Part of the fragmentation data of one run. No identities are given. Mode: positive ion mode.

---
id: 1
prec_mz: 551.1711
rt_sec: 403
mz: [105.0298, 149.0544, 150.0580, 163.0692, 193.0788]
relInt: [1119, 10000, 951, 513, 675]

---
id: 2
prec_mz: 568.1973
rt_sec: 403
mz: [105.0297, 149.0544, 150.0571, 163.0680, 193.0791, 487.3411]
relInt: [1099, 10000, 927, 581, 941, 474]

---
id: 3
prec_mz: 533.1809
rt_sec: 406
mz: [105.0297, 106.0331, 149.0538, 163.0691, 164.0724, 197.0045, 215.0145, 301.0979, 362.1140, 363.1165, 381.0868, 399.0959, 400.0997, 503.1188, 504.1224, 505.1234, 521.1283, 522.1320]
relInt: [9048, 724, 774, 10000, 1207, 867, 1245, 2778, 7295, 886, 1414, 4883, 1201, 7778, 2450, 503, 2690, 873]

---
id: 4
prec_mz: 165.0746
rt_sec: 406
mz: [77.0368, 95.0460, 96.0496, 105.0314, 106.0344]
relInt: [2301, 3103, 300, 10000, 1438]

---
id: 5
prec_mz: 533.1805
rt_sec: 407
mz: [105.0296, 106.0329, 149.0540, 163.0690, 164.0724, 197.0044, 215.0145, 301.0974, 362.1133, 363.1163, 381.0860, 399.0958, 400.0991, 503.1180, 504.1216, 505.1237, 521.1273, 522.1307]
relInt: [8945, 708, 1185, 10000, 1179, 889, 1382, 2698, 6821, 864, 1423, 5034, 1313, 8228, 2590, 606, 2124, 690]

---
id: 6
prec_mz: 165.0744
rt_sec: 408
mz: [77.0366, 95.0459, 96.0491, 105.0310, 106.0343]
relInt: [2252, 3074, 301, 10000, 1351]

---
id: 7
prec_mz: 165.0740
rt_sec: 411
mz: [77.0363, 95.0454, 96.0495, 105.0306, 106.0339]
relInt: [2389, 3103, 361, 10000, 1433]

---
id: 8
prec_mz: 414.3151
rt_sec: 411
mz: [70.0630, 81.0700, 85.0954, 95.0819, 97.0972, 105.0282, 109.0973, 113.0657, 114.0518, 115.0829, 123.1129, 133.0969, 135.1092, 159.0694, 160.0703, 163.0687, 239.2244, 397.2903]
relInt: [540, 392, 399, 1497, 370, 942, 468, 3259, 1058, 511, 421, 363, 464, 10000, 698, 1464, 629, 522]

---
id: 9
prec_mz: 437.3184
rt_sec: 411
mz: [70.0638, 112.0712, 113.0752, 115.0819, 116.0656, 129.0970, 157.0912, 175.1004, 176.1034]
relInt: [1848, 10000, 591, 866, 987, 1357, 380, 8779, 747]

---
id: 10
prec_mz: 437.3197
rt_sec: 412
mz: [70.0639, 112.0712, 113.0743, 115.0823, 116.0661, 129.0967, 157.0900, 175.1006, 176.1039]
relInt: [1949, 10000, 637, 814, 1130, 1087, 300, 7808, 569]

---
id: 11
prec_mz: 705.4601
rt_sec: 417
mz: [89.0621, 102.0699, 121.0672, 124.0835, 133.0887, 144.0802, 147.0836, 155.1025, 165.0944, 166.0945, 177.1160, 247.2106, 291.2376, 365.1429, 451.2399, 702.4299, 702.9312, 703.4323]
relInt: [5253, 1628, 3170, 2028, 10000, 1606, 1492, 1560, 2020, 1408, 4598, 5612, 4184, 1357, 1500, 6766, 4867, 2334]

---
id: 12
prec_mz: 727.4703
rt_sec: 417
mz: [89.0621, 102.0704, 121.0677, 124.0835, 133.0887, 144.0803, 147.0836, 155.1028, 165.0946, 166.0945, 177.1159, 247.2109, 291.2379, 407.2128, 451.2398, 724.4421, 724.9466, 725.4489]
relInt: [5270, 1528, 2904, 2145, 10000, 2206, 1454, 1319, 2027, 1852, 5300, 5907, 4627, 1605, 1669, 8423, 6774, 3242]

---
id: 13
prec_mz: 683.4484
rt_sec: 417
mz: [89.0623, 102.0700, 121.0672, 124.0838, 133.0886, 144.0800, 146.0976, 147.0833, 155.1028, 165.0943, 166.0944, 177.1158, 247.2103, 291.2377, 451.2387, 680.4158, 680.9180, 681.4188]
relInt: [5062, 1984, 3177, 2281, 10000, 1475, 1350, 1624, 1580, 1995, 1637, 4562, 5757, 3912, 1374, 7959, 6032, 2658]

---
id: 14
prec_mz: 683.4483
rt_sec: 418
mz: [89.0630, 102.0713, 121.0685, 124.0845, 133.0897, 144.0813, 147.0848, 165.0962, 166.0956, 177.1173, 247.2129, 291.2407, 407.2161, 451.2436, 680.4219, 680.9230, 681.4255, 681.9280]
relInt: [5089, 1722, 3146, 1816, 9730, 1814, 1579, 1900, 1512, 4491, 5562, 3804, 1663, 1584, 10000, 7078, 3665, 1217]

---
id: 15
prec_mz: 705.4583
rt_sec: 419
mz: [89.0630, 102.0713, 121.0682, 124.0846, 133.0898, 144.0811, 147.0846, 165.0959, 166.0955, 177.1175, 221.1447, 247.2128, 291.2404, 407.2173, 451.2437, 702.4360, 702.9387, 703.4405]
relInt: [5335, 1496, 3113, 1782, 10000, 2056, 1515, 2035, 1959, 4762, 1385, 5714, 4097, 1743, 1861, 9643, 7327, 4149]

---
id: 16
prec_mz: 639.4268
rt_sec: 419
mz: [89.0630, 102.0713, 121.0684, 124.0847, 133.0899, 144.0812, 147.0848, 165.0958, 166.0963, 177.1172, 247.2131, 291.2407, 407.2156, 451.2422, 495.2703, 636.3944, 636.8961, 637.3987]
relInt: [4389, 1703, 3511, 1526, 7452, 1153, 1427, 1622, 1076, 3249, 4892, 3229, 1182, 1323, 954, 10000, 6271, 3121]

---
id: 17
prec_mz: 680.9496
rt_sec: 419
mz: [89.0630, 102.0712, 121.0686, 124.0850, 133.0899, 144.0814, 147.0851, 165.0960, 166.0960, 177.1176, 188.1101, 221.1447, 247.2126, 291.2405, 365.1462, 407.2165, 451.2439, 495.2712]
relInt: [5177, 1152, 3268, 1534, 10000, 2267, 1597, 1912, 1938, 4486, 1296, 1088, 6360, 4457, 1469, 1844, 1958, 1300]

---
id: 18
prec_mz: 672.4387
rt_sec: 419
mz: [89.0628, 121.0685, 133.0897, 144.0814, 147.0848, 149.1004, 165.0955, 166.0949, 177.1174, 247.2127, 291.2408, 292.2440, 407.2157, 451.2435, 495.2693, 647.3864, 647.8853, 669.4042]
relInt: [4910, 2876, 10000, 2181, 1807, 1242, 1864, 2065, 4634, 5757, 4607, 1273, 2905, 3240, 2651, 2124, 1125, 1449]

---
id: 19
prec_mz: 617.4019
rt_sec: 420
mz: [89.0628, 102.0710, 121.0684, 124.0845, 133.0898, 144.0813, 147.0851, 165.0958, 166.0957, 177.1168, 247.2124, 291.2404, 407.2149, 451.2429, 614.3794, 614.8814, 615.3826, 615.8833]
relInt: [3771, 1276, 2907, 1346, 6347, 1322, 1306, 1126, 991, 2882, 3796, 2420, 1198, 1266, 10000, 6906, 3297, 1071]

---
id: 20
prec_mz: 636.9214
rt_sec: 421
mz: [89.0628, 102.0709, 121.0684, 124.0845, 133.0900, 144.0818, 147.0841, 149.1001, 165.0957, 166.0952, 177.1175, 221.1449, 247.2132, 248.2155, 291.2399, 407.2162, 451.2427, 495.2696]
relInt: [6338, 1713, 4656, 1524, 10000, 2997, 2288, 1553, 2672, 2031, 5327, 1700, 8141, 1330, 5020, 2239, 2615, 1983]

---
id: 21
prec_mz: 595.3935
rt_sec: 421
mz: [89.0629, 102.0710, 121.0683, 124.0844, 133.0900, 144.0816, 147.0853, 165.0959, 166.0955, 177.1178, 247.2127, 291.2409, 407.2164, 451.2426, 592.3656, 592.8673, 593.3691, 593.8701]
relInt: [3340, 1158, 3114, 1089, 5737, 1241, 1292, 1194, 1037, 2425, 3738, 2191, 1108, 1371, 10000, 7034, 3386, 817]

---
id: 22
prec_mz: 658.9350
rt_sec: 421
mz: [89.0630, 121.0682, 124.0842, 133.0899, 144.0816, 147.0850, 149.1005, 165.0947, 166.0952, 177.1171, 188.1087, 221.1445, 247.2126, 291.2398, 365.1462, 407.2168, 451.2434, 495.2726]
relInt: [6143, 4248, 1403, 10000, 2827, 2261, 1913, 2110, 2639, 4260, 1401, 1432, 6621, 3997, 2606, 2004, 2240, 1466]

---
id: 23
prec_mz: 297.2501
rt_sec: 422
mz: [67.0571, 79.0578, 81.0731, 91.0576, 93.0727, 95.0884, 107.0888, 109.1041, 121.1042, 123.1201, 127.1148, 135.1202, 137.1349, 149.1365, 155.1471, 169.1263, 170.1305, 279.2396]
relInt: [746, 676, 2620, 500, 1271, 3950, 928, 1935, 954, 566, 529, 1420, 453, 566, 2463, 10000, 695, 637]

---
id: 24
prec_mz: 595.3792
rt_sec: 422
mz: [89.0625, 102.0706, 121.0681, 133.0897, 144.0809, 147.0842, 165.0948, 166.0956, 177.1172, 247.2115, 291.2396, 407.2137, 451.2419, 495.2701, 592.3646, 592.8673, 593.3677, 595.3738]
relInt: [602, 169, 649, 918, 235, 253, 217, 209, 438, 659, 358, 236, 237, 195, 1648, 1198, 626, 10000]

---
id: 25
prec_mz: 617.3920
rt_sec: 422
mz: [89.0628, 121.0679, 133.0898, 144.0813, 147.0847, 165.0943, 166.0944, 177.1165, 247.2121, 291.2382, 319.2328, 320.2367, 407.2156, 540.0200, 614.3789, 614.8820, 615.3807, 617.3874]
relInt: [568, 521, 1043, 269, 233, 281, 229, 553, 609, 355, 2197, 380, 274, 352, 1615, 1140, 511, 10000]

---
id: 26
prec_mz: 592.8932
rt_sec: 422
mz: [89.0624, 102.0707, 121.0680, 124.0847, 133.0896, 144.0814, 147.0842, 149.0993, 165.0948, 166.0946, 177.1166, 221.1431, 247.2118, 279.2399, 291.2393, 407.2148, 451.2433, 495.2682]
relInt: [5621, 1550, 5413, 1942, 10000, 2972, 2232, 1614, 2200, 1957, 3927, 1427, 6083, 1405, 3816, 1988, 2547, 1901]

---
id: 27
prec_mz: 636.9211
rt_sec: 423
mz: [89.0627, 121.0680, 133.0893, 144.0810, 147.0840, 149.1005, 165.0951, 166.0953, 177.1167, 184.0778, 221.1432, 247.2118, 291.2403, 337.1133, 338.1177, 407.2159, 451.2434, 633.4359]
relInt: [5834, 3546, 10000, 2743, 2302, 1771, 2221, 1641, 4441, 1802, 1655, 5685, 3498, 4714, 1955, 1818, 2169, 1582]

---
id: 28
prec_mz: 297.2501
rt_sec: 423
mz: [67.0576, 79.0575, 81.0730, 91.0567, 93.0728, 95.0886, 105.0726, 107.0886, 109.1038, 121.1043, 127.1137, 135.1204, 155.1470, 169.1269, 169.1636, 183.1434, 251.2432, 279.2393]
relInt: [807, 833, 3318, 822, 1458, 4280, 627, 1091, 2529, 1037, 673, 1421, 2136, 10000, 1453, 3132, 797, 622]

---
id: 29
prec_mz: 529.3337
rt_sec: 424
mz: [85.1030, 89.0630, 121.0680, 133.0899, 144.0802, 149.0997, 165.0950, 177.1178, 233.0832, 247.2127, 291.2395, 363.1857, 407.2123, 451.2430, 526.3225, 526.8238, 527.3276, 529.3321]
relInt: [251, 803, 987, 837, 305, 263, 252, 414, 402, 707, 398, 268, 410, 341, 2064, 1903, 939, 10000]

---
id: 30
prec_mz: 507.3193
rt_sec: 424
mz: [85.1039, 89.0626, 121.0673, 133.0890, 135.0835, 147.0842, 165.0958, 177.1167, 247.2121, 251.0852, 291.2368, 407.2089, 451.2422, 495.2703, 504.3103, 504.8103, 505.3142, 507.3197]
relInt: [245, 973, 1212, 888, 399, 301, 299, 407, 593, 294, 266, 295, 472, 386, 2512, 2139, 1536, 10000]

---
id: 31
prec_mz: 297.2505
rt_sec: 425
mz: [67.0581, 81.0729, 93.0729, 95.0885, 107.0892, 109.1042, 113.0631, 121.1050, 135.1212, 141.1318, 151.1526, 153.1322, 169.1280, 169.1634, 170.1672, 183.1429, 184.1458, 251.2441]
relInt: [478, 1899, 869, 3345, 696, 1560, 498, 833, 720, 480, 399, 719, 862, 3208, 465, 10000, 947, 1555]

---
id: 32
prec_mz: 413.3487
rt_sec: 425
mz: [70.0687, 112.0788, 113.0826, 115.0892, 116.0735, 129.1047, 130.0530, 147.0794, 157.1012, 175.1125, 176.1160]
relInt: [2195, 10000, 716, 754, 1111, 1095, 1221, 340, 301, 8042, 614]

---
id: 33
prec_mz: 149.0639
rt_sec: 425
mz: [77.0420, 91.0592, 95.0530, 105.0384, 106.0393, 149.0641]
relInt: [1986, 552, 4065, 10000, 1782, 1632]

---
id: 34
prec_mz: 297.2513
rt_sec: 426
mz: [69.0733, 79.0575, 81.0734, 83.0523, 83.0888, 93.0731, 95.0889, 97.0682, 107.0888, 109.1047, 121.1053, 135.1209, 149.1370, 153.1321, 169.1639, 183.1436, 184.1473, 251.2442]
relInt: [1158, 1372, 3223, 1107, 2737, 3652, 4565, 1600, 3289, 3042, 3088, 4175, 1078, 10000, 2942, 8433, 1124, 2415]

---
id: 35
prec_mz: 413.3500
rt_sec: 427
mz: [70.0683, 84.0475, 95.0885, 101.0732, 112.0788, 113.0840, 115.0898, 116.0739, 121.1055, 129.0692, 129.1058, 130.0540, 135.1215, 147.0815, 157.1064, 175.1130, 176.1148, 371.2270]
relInt: [1572, 2094, 555, 473, 8066, 666, 635, 1130, 453, 1375, 1197, 10000, 552, 2544, 505, 6919, 581, 500]

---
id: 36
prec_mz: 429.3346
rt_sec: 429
mz: [324.3378, 325.3408, 429.3349]
relInt: [6411, 1508, 10000]

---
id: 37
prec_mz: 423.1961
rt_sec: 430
mz: [105.0385, 153.0000, 163.0587, 163.0825, 180.9971, 301.1533, 302.1580, 303.1614, 324.3395, 335.2037, 353.2145, 371.2257, 372.2284, 420.2983, 421.3009, 423.1963]
relInt: [256, 107, 163, 224, 157, 3186, 460, 101, 2056, 107, 181, 439, 110, 2355, 598, 10000]

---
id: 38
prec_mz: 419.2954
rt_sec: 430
mz: [105.0383, 106.0404, 112.0535, 121.1069, 133.0945, 142.0659, 155.0733, 163.0821, 163.1198, 164.0856, 171.0689, 293.1497, 294.1469, 301.1546, 333.1801, 353.2171, 371.2248, 419.2948]
relInt: [518, 63, 80, 59, 69, 122, 63, 1119, 59, 178, 74, 338, 66, 462, 142, 148, 259, 10000]

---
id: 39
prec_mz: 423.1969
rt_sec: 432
mz: [85.1038, 107.0917, 153.0025, 163.0599, 163.0833, 180.9976, 301.1550, 302.1573, 324.3399, 353.2167, 354.2203, 357.2451, 371.2278, 372.2299, 420.2993, 421.2387, 421.3003, 423.1971]
relInt: [168, 135, 143, 214, 366, 274, 3794, 684, 2397, 518, 221, 146, 994, 267, 4053, 145, 972, 10000]

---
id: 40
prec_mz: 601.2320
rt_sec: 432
mz: [89.0649, 133.0924, 149.0670, 163.0830, 177.1200, 233.0890, 234.0927, 261.1209, 261.2345, 305.2601, 365.1514, 381.1117, 382.1155, 409.1470, 479.1897, 480.1956, 599.3841, 601.2322]
relInt: [232, 316, 69, 155, 144, 1920, 204, 128, 110, 69, 161, 2064, 555, 71, 769, 207, 249, 10000]

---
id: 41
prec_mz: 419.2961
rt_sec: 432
mz: [85.1036, 105.0388, 133.0931, 141.0244, 163.0820, 164.0838, 169.0193, 180.9999, 187.0305, 218.1095, 293.1464, 301.1553, 333.1853, 353.2152, 371.2292, 415.2043, 417.2531, 419.2960]
relInt: [126, 407, 213, 171, 854, 117, 316, 159, 142, 83, 227, 464, 108, 161, 341, 125, 101, 10000]

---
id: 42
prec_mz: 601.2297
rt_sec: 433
mz: [89.0640, 133.0910, 149.0649, 163.0829, 177.1190, 233.0882, 234.0923, 261.1205, 261.2305, 365.1474, 381.1109, 382.1125, 409.1454, 421.1443, 479.1880, 480.1913, 599.3835, 601.2300]
relInt: [266, 289, 76, 128, 128, 1603, 191, 138, 83, 112, 1993, 351, 95, 120, 1377, 342, 223, 10000]

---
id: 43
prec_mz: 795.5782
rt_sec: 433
mz: [89.0636, 133.0919, 792.6295, 793.5609, 795.5786]
relInt: [61, 161, 58, 154, 10000]

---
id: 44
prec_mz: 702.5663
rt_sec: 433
mz: [85.1057, 89.0641, 117.0963, 131.0762, 133.0917, 134.0941, 175.1056, 177.1196, 221.1472, 265.1728, 271.2733, 309.2045, 315.3034, 365.1518, 503.3296, 685.5398, 686.5402, 702.5661]
relInt: [1151, 4529, 662, 529, 10000, 685, 546, 4790, 1555, 530, 508, 509, 867, 930, 838, 2537, 949, 4509]

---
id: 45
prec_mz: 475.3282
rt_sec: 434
mz: [85.1064, 89.0645, 133.0916, 177.1208, 207.0649, 233.0809, 251.0916, 277.1089, 333.2011, 450.3057, 472.3177, 472.8220, 473.3649, 475.3273]
relInt: [307, 822, 1058, 830, 243, 295, 312, 393, 314, 392, 3467, 2817, 7300, 10000]

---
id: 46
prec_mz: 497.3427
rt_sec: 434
mz: [85.1050, 89.0637, 133.0914, 144.0816, 177.1191, 207.0618, 233.0800, 241.2290, 251.0919, 277.1053, 472.8190, 481.2871, 494.3332, 494.8361, 495.3134, 495.3380, 495.8335, 497.3419]
relInt: [322, 1360, 887, 254, 356, 181, 241, 181, 255, 298, 203, 201, 2776, 1459, 692, 655, 241, 10000]

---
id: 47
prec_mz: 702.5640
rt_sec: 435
mz: [85.1048, 89.0637, 99.1206, 113.1368, 117.0957, 127.1518, 131.0763, 133.0914, 134.0949, 177.1192, 221.1452, 265.1743, 315.2997, 365.1484, 503.3270, 685.5383, 686.5417, 702.5638]
relInt: [920, 4812, 617, 883, 735, 561, 565, 10000, 548, 4753, 1379, 571, 778, 866, 838, 2317, 1158, 4412]

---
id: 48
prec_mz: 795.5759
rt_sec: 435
mz: [133.0923, 177.1189, 792.5012, 792.6282, 793.5646, 795.5760]
relInt: [118, 59, 60, 69, 98, 10000]

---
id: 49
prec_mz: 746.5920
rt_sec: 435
mz: [85.1047, 89.0637, 113.1363, 117.0959, 125.1360, 127.1530, 133.0912, 134.0955, 177.1188, 183.2175, 221.1467, 265.1750, 271.2733, 315.3022, 547.3529, 729.5637, 730.5680, 746.5923]
relInt: [1232, 4314, 754, 865, 651, 765, 10000, 786, 5708, 566, 1630, 797, 835, 915, 594, 2272, 939, 6191]

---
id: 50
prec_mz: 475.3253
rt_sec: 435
mz: [89.0635, 133.0923, 177.1196, 251.0890, 472.3170, 472.8188, 473.3164, 473.3633, 475.3252]
relInt: [907, 919, 558, 355, 3928, 2568, 1359, 10000, 7856]

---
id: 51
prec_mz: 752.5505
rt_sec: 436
mz: [749.5300, 752.5513]
relInt: [185, 10000]

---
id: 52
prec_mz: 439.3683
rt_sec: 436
mz: [70.0688, 89.0633, 112.0796, 113.0828, 115.0916, 116.0747, 129.1063, 133.0905, 157.1025, 175.1138, 176.1161, 239.1585, 421.3605]
relInt: [1671, 435, 10000, 811, 749, 854, 1035, 656, 388, 8931, 577, 377, 303]

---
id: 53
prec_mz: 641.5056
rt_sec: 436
mz: [71.0892, 85.1044, 89.0632, 99.1210, 109.1052, 111.1215, 113.1357, 117.0952, 133.0906, 134.0930, 149.0629, 177.1177, 178.1192, 221.1463, 261.2326, 305.2571, 638.4319, 639.4281]
relInt: [423, 1084, 4844, 504, 399, 557, 471, 707, 10000, 436, 428, 4204, 564, 621, 613, 401, 447, 3347]

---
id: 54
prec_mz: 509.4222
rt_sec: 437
mz: [71.0900, 85.1053, 89.0635, 97.1028, 99.1199, 111.1207, 133.0904, 134.0940, 177.1175, 274.1862, 277.1050, 283.1845, 296.2057, 327.2107, 340.2280, 340.7361, 362.2468, 507.3459]
relInt: [883, 1335, 5742, 456, 456, 503, 7896, 533, 2460, 506, 450, 645, 423, 979, 595, 450, 499, 10000]

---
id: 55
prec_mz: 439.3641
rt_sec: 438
mz: [70.0675, 89.0620, 112.0783, 113.0813, 115.0899, 116.0733, 129.1049, 133.0897, 157.1011, 158.0844, 175.1116, 176.1153, 177.1151, 239.1535, 421.3592]
relInt: [1771, 1240, 10000, 794, 1113, 1022, 1238, 1183, 396, 471, 7866, 645, 519, 713, 382]

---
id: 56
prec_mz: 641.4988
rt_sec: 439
mz: [71.0883, 85.1039, 89.0623, 99.1190, 111.1192, 113.1351, 117.0942, 127.1531, 131.0736, 133.0892, 134.0924, 177.1162, 183.2135, 221.1427, 315.2974, 459.2913, 639.4172, 641.4952]
relInt: [553, 1672, 6069, 789, 468, 828, 889, 429, 350, 10000, 1185, 5039, 575, 800, 504, 468, 867, 518]

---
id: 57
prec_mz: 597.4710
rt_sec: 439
mz: [71.0888, 85.1033, 87.0470, 89.0622, 113.1351, 127.1518, 131.0737, 133.0895, 134.0918, 177.1164, 178.1214, 183.2174, 221.1432, 239.1566, 327.2102, 415.2656, 583.4575, 595.3938]
relInt: [852, 1851, 651, 5605, 685, 483, 451, 10000, 735, 4871, 555, 421, 862, 407, 439, 827, 403, 1063]

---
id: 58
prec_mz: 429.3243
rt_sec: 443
mz: [89.0608, 112.0786, 133.0870, 207.0556, 233.0734, 251.0835, 274.1823, 277.0990, 321.1285, 406.2598, 406.7675, 429.3246]
relInt: [138, 57, 151, 107, 80, 156, 67, 145, 86, 72, 55, 10000]

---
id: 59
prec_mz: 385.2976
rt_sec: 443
mz: [89.0622, 161.0688, 163.0310, 181.0410, 205.0941, 207.0586, 227.1071, 230.1572, 233.0726, 251.0827, 277.0997, 293.1466, 303.1136, 321.1278, 362.2391, 362.7406, 365.1526, 385.2975]
relInt: [83, 99, 116, 77, 85, 154, 153, 88, 199, 425, 311, 97, 77, 174, 296, 153, 91, 10000]

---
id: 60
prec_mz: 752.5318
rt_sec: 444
mz: [751.5285, 752.5322]
relInt: [10000, 3950]

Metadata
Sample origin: Homo sapiens
Mass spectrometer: maXis
Preparation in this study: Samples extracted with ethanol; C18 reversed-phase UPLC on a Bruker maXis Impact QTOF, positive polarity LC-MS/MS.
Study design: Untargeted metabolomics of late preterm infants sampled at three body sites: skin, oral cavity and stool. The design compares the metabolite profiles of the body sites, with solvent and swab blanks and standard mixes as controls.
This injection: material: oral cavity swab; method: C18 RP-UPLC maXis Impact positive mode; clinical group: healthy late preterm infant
